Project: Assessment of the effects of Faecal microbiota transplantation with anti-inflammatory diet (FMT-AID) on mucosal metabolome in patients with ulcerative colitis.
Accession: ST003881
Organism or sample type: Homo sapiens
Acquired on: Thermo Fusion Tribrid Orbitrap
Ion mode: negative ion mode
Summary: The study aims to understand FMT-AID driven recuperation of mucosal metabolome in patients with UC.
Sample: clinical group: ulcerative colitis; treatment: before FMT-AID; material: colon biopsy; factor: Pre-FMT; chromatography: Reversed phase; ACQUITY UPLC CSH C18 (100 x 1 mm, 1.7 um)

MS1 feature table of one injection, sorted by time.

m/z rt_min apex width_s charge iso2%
215.8860 13.20 1.4e4 49 - -
171.8316 13.23 2.8e4 12 - -
75.0085 13.23 2.6e4 47 - -
116.9306 13.23 2.6e4 31 - -
299.8292 13.26 1.4e4 59 - -
165.0556 13.32 1.3e4 35 - -
201.1132 13.35 1.1e4 14 - -
176.0563 13.38 1.2e4 23 - -
173.1182 13.41 1.3e4 14 - -
154.0508 13.41 1.2e4 45 - -
141.0556 13.41 1.1e4 14 - -
177.0403 13.44 1.1e4 14 - -
171.8318 13.46 3.6e4 26 - -
297.1534 13.46 2.5e4 24 - -
233.8779 13.49 1.3e4 20 - -
216.8703 13.49 1.2e4 17 - -
325.1851 13.49 1.2e4 19 - -
91.0047 13.55 2.0e4 17 - -
102.9332 13.58 1.3e4 16 - -
240.9107 13.58 1.3e4 41 - -
184.8787 13.58 1.3e4 47 - -
485.5639 13.61 1.4e4 72 - -
141.9124 13.61 1.2e4 18 - -
138.9875 13.67 1.1e4 27 - -
130.0590 13.67 1.1e4 19 - -
116.9315 13.69 1.1e4 22 - -
91.0051 13.72 1.9e4 13 - -
137.0355 13.72 1.3e4 40 - -
235.9332 13.72 1.2e4 24 - -
238.9369 13.72 1.1e4 24 - -
205.9359 13.80 5.0e4 29 - -
